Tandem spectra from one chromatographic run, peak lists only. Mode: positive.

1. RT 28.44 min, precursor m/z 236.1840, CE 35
86.0904 (1.00) | 87.1084 (0.55) | 166.2069 (0.02)

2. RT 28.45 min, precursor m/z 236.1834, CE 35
86.0908 (1.00) | 87.1331 (0.64) | 166.0939 (0.02)

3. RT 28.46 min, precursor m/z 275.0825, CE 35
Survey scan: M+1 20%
107.1443 (0.06) | 119.1045 (0.03) | 121.1122 (0.03) | 147.0571 (0.59)
148.0843 (0.51) | 149.1344 (0.62) | 153.0486 (0.54) | 154.0455 (0.63)
155.0181 (1.00) | 181.1065 (0.07) | 189.1747 (0.03) | 191.1479 (0.06)
233.1393 (0.07) | 257.1151 (0.03)

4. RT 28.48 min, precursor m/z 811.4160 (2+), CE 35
666.4750 (0.10) | 680.2686 (0.37) | 680.9374 (0.11) | 722.9257 (0.14)
728.2290 (0.04) | 736.9177 (1.00) | 788.5228 (0.19) | 793.6397 (0.10)
802.1693 (0.04) | 1066.4512 (0.06) | 1164.4916 (0.05) | 1165.5449 (0.17)
1166.4919 (0.05) | 1222.5632 (0.07)

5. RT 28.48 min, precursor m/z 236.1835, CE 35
86.0803 (1.00) | 87.0900 (0.56) | 166.0498 (0.03)

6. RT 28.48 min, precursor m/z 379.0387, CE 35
309.9956 (0.30) | 311.0524 (1.00)

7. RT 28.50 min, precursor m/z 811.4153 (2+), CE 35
666.2244 (0.12) | 680.2253 (0.55) | 680.9392 (0.14) | 723.0974 (0.16)
736.4310 (0.33) | 737.0530 (1.00) | 788.3011 (0.20) | 788.9717 (0.08)
794.0938 (0.08) | 1066.4285 (0.08) | 1164.5372 (0.12) | 1165.5085 (0.16)
1166.4995 (0.07) | 1222.4998 (0.08)

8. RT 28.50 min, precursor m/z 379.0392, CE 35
310.0312 (0.37) | 310.9633 (1.00)

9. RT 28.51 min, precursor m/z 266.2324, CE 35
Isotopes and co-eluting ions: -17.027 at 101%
137.9613 (0.02) | 166.1056 (0.13) | 174.1506 (0.07) | 178.1443 (0.01)
195.0602 (0.04) | 197.1403 (0.01) | 202.0112 (0.44) | 202.9713 (0.01)
222.9818 (0.05) | 237.9210 (1.00) | 238.7858 (0.01) | 251.1780 (0.01)
255.0798 (0.02)

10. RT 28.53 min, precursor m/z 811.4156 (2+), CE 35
666.3139 (0.15) | 679.9179 (0.17) | 680.5467 (0.46) | 722.8167 (0.15)
736.4319 (0.18) | 737.0486 (1.00) | 788.3151 (0.18) | 788.9662 (0.07)
793.6121 (0.10) | 1066.4745 (0.08) | 1164.4768 (0.09) | 1165.5310 (0.22)
1166.5154 (0.07) | 1222.4825 (0.09)

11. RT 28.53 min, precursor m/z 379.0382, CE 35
309.9859 (0.33) | 310.9918 (1.00)

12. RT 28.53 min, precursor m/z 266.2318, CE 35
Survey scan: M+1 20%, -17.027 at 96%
138.1179 (0.02) | 166.1291 (0.12) | 167.0920 (0.06) | 173.9863 (0.07)
174.9942 (0.02) | 195.0552 (0.01) | 202.0467 (0.53) | 219.9455 (0.02)
223.0153 (0.01) | 230.1757 (0.04) | 237.9876 (1.00) | 251.0885 (0.01)

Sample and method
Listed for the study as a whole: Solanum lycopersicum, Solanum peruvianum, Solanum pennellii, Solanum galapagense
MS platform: LTQ-FT (Thermo Fisher Scientific)
Run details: cultivar: LA1408; organism: Solanum galapagense; tissue: fruit
Project: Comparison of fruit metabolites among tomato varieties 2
